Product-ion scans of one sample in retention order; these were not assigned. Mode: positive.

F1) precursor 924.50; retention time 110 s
mz_array = { 191.042,203.050,672.574,682.486,722.473,780.431,782.446,784.448,792.450,794.434,796.423,798.416,800.417,802.415,870.560,890.575,908.692,917.559 };
intensity_array = { 41,58,35,35,41,81,55,51,46,48,56,100,46,36,41,40,41,34 };

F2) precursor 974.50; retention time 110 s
mz_array = { 203.052,664.529,666.512,778.456,780.431,782.439,784.445,786.434,790.451,794.445,796.413,798.416,800.407,802.416,956.316,958.316,960.327,972.306 };
intensity_array = { 35,28,27,51,59,100,75,46,29,38,55,63,66,40,26,46,32,32 };

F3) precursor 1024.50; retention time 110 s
mz_array = { 203.054,778.455,780.444,782.441,784.438,786.436,788.454,794.446,796.422,798.421,800.428,808.438,812.394,814.402,890.563,998.632,1014.355,1016.263 };
intensity_array = { 33,31,77,100,69,40,23,31,45,67,47,29,24,29,25,26,22,38 };

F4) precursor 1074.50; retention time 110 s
mz_array = { 203.053,782.448,784.443,786.436,796.408,798.425,800.405,802.457,816.402,864.557,892.550,970.302,1052.509,1053.595,1060.410,1063.532,1067.512,1068.414 };
intensity_array = { 46,100,77,42,74,56,45,45,44,67,47,47,47,70,93,54,46,49 };

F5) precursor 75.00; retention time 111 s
mz_array = { 53.002,53.038,55.054,56.049,57.058,58.030,58.064,59.059,59.865,60.044,60.797,61.005,61.040,62.046,68.051,69.042,70.064,72.082 };
intensity_array = { 4,1,4,3,3,1,11,51,2,100,1,1,26,2,2,3,8,2 };

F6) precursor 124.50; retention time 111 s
mz_array = { 55.053,56.049,58.064,59.071,60.043,60.078,61.039,70.064,72.080,80.946,84.079,85.081,102.055,104.105,114.063,116.069,118.085,119.089 };
intensity_array = { 14,13,100,40,21,6,7,50,23,9,39,6,6,11,9,7,81,9 };

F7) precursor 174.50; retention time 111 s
mz_array = { 58.065,59.066,60.080,70.065,80.946,82.943,84.080,85.027,90.974,102.090,103.038,118.086,130.089,143.117,157.097,162.112,163.116,166.084 };
intensity_array = { 10,17,17,39,31,12,14,21,9,10,23,91,15,10,22,100,15,13 };

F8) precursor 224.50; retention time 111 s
mz_array = { 80.948,82.945,90.977,96.922,135.002,144.103,145.105,149.024,158.966,162.050,164.921,187.059,191.039,203.053,204.057,205.066,205.160,220.185 };
intensity_array = { 19,8,12,4,7,100,12,4,4,5,4,4,8,60,9,7,11,4 };

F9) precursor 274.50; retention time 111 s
mz_array = { 80.948,82.945,90.976,96.921,135.003,149.023,150.025,158.964,160.034,162.050,164.922,165.013,191.040,203.052,205.081,216.923,225.033,226.952 };
intensity_array = { 100,27,20,16,33,95,18,10,13,36,14,14,12,80,11,19,14,11 };

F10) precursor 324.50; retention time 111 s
mz_array = { 80.947,82.944,90.976,96.921,134.018,135.002,138.905,160.032,162.049,164.030,164.920,191.039,191.077,196.864,198.861,203.051,204.055,216.921 };
intensity_array = { 58,17,10,13,8,35,10,14,22,11,16,29,9,10,12,100,10,28 };

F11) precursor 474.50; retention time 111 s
mz_array = { 80.947,135.004,162.051,191.041,196.866,198.863,216.925,218.920,226.952,232.896,254.823,256.822,258.818,314.782,316.780,338.923,341.017,445.123 };
intensity_array = { 46,62,52,48,59,45,100,38,54,27,62,79,35,47,27,31,60,42 };

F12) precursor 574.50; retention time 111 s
mz_array = { 80.947,96.920,135.003,160.033,162.049,191.040,196.863,198.860,203.052,206.892,208.889,216.922,226.951,254.824,256.819,258.816,338.920,372.738 };
intensity_array = { 40,32,90,36,65,90,58,57,74,42,31,82,34,60,100,47,52,33 };

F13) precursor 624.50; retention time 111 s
mz_array = { 135.003,162.051,191.040,196.865,198.864,203.052,216.923,226.953,254.824,256.821,258.820,355.068,372.736,430.694,432.693,434.687,610.186,611.183 };
intensity_array = { 56,29,56,38,36,47,47,34,85,100,55,77,38,45,35,30,73,53 };

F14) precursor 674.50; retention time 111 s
mz_array = { 135.004,191.040,203.054,216.924,219.027,226.953,232.901,254.825,256.822,372.740,374.735,410.863,430.692,432.700,488.662,490.655,492.652,656.719 };
intensity_array = { 48,67,99,78,36,37,38,75,100,58,41,39,44,40,63,68,53,37 };

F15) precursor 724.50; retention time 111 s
mz_array = { 191.040,203.053,216.921,219.024,232.895,372.742,432.691,548.616,550.609,586.727,588.734,596.748,629.692,701.880,709.807,710.693,714.675,720.736 };
intensity_array = { 35,100,44,52,25,28,25,32,31,31,26,25,27,28,25,33,28,34 };

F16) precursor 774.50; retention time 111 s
mz_array = { 203.052,430.698,432.691,488.653,546.611,548.607,550.608,564.582,604.566,606.568,608.565,662.529,664.517,666.519,668.521,682.489,722.492,724.473 };
intensity_array = { 67,64,80,67,69,73,69,53,78,100,75,66,84,85,56,51,46,81 };

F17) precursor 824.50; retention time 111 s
mz_array = { 203.053,219.024,383.111,430.696,432.696,548.614,608.565,639.713,664.525,666.526,668.531,724.484,780.447,782.442,784.441,800.417,802.406,810.611 };
intensity_array = { 100,44,34,33,32,51,32,35,49,56,41,37,53,59,61,37,56,34 };

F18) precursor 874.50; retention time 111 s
mz_array = { 203.051,680.498,743.640,778.450,780.443,782.446,784.446,796.418,798.411,800.415,831.559,852.801,853.829,854.572,856.552,862.562,864.594,867.503 };
intensity_array = { 51,39,37,45,91,100,69,57,53,41,36,38,34,34,41,33,43,35 };

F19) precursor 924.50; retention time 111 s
mz_array = { 203.053,383.118,736.486,744.613,782.456,784.447,786.440,794.426,796.426,798.424,800.420,802.428,902.549,904.624,906.547,908.621,914.746,920.556 };
intensity_array = { 100,60,42,47,67,65,39,60,63,75,78,75,42,42,49,47,54,55 };

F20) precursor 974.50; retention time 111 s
mz_array = { 203.058,778.455,780.443,782.436,784.443,786.446,794.420,796.439,798.422,800.422,802.417,954.328,956.328,956.567,958.330,960.319,960.616,970.309 };
intensity_array = { 34,45,92,95,100,52,46,51,87,65,46,38,31,39,49,53,35,37 };

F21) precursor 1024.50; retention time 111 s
mz_array = { 203.049,778.433,780.446,782.430,784.438,786.435,788.439,794.414,796.418,798.414,800.423,802.418,911.626,922.448,938.508,1001.611,1002.719,1018.264 };
intensity_array = { 41,41,99,100,98,67,36,47,86,84,63,41,32,34,46,41,33,35 };

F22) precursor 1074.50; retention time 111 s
mz_array = { 203.050,778.437,780.443,782.449,784.440,786.448,796.434,798.409,836.480,918.397,958.301,960.321,1040.384,1051.581,1058.586,1060.232,1062.436,1064.395 };
intensity_array = { 97,57,80,82,91,64,56,74,57,100,61,69,66,58,54,60,75,70 };

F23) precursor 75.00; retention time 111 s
mz_array = { 52.032,53.002,55.018,55.055,56.050,57.059,58.065,58.879,59.059,59.861,60.044,61.040,62.047,65.038,68.049,69.044,70.066,72.078 };
intensity_array = { 2,3,2,4,3,4,14,2,58,3,100,31,2,2,2,4,5,3 };

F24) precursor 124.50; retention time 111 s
mz_array = { 55.054,56.050,58.065,59.072,60.044,60.079,61.038,70.065,71.058,72.080,80.947,84.044,84.081,104.106,114.065,116.070,118.086,119.089 };
intensity_array = { 11,11,86,29,21,5,6,44,8,28,14,12,31,13,15,10,100,16 };

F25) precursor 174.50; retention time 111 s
mz_array = { 58.065,59.065,60.080,70.065,80.947,82.944,84.080,85.028,103.037,110.070,116.070,118.086,130.088,143.116,157.098,162.112,163.116,166.085 };
intensity_array = { 10,13,16,46,28,12,17,26,24,11,10,68,13,11,24,100,14,14 };

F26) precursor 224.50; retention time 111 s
mz_array = { 70.064,80.946,82.944,90.976,96.921,118.086,135.003,144.102,145.105,149.024,158.965,162.050,164.921,191.041,203.053,204.057,205.066,205.159 };
intensity_array = { 4,22,7,13,5,4,8,100,12,5,4,8,4,7,61,11,5,12 };

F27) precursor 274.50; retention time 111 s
mz_array = { 80.948,82.945,90.977,96.921,135.003,138.906,149.024,150.021,154.969,160.035,162.050,164.922,191.042,196.864,203.054,216.923,225.034,226.952 };
intensity_array = { 100,34,19,17,40,14,100,23,12,13,40,18,11,13,70,18,12,14 };

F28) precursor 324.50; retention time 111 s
mz_array = { 80.946,82.944,90.975,96.920,134.020,135.002,138.906,154.967,160.034,162.049,164.922,191.040,191.074,196.863,203.051,216.921,218.921,219.077 };
intensity_array = { 46,17,9,11,9,51,12,11,13,27,20,31,10,13,100,22,10,9 };

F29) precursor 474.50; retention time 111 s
mz_array = { 80.947,135.002,162.050,191.039,196.866,198.862,216.922,218.919,226.951,254.824,256.820,258.817,314.778,341.016,342.018,429.087,445.119,446.119 };
intensity_array = { 38,62,52,50,48,51,100,45,54,60,82,31,43,59,37,54,61,40 };

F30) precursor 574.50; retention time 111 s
mz_array = { 135.003,162.051,191.040,198.862,203.052,216.925,226.953,254.823,256.822,258.818,260.954,338.922,342.069,372.735,374.734,434.696,446.855,456.861 };
intensity_array = { 61,35,63,36,47,53,34,73,100,62,34,47,32,61,55,37,34,35 };

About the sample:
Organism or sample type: Homo sapiens
Instrument: TripleTOF 5600+
This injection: method: SWATH positive mode; material: serum; clinical group: NASH with hepatocellular carcinoma
Study: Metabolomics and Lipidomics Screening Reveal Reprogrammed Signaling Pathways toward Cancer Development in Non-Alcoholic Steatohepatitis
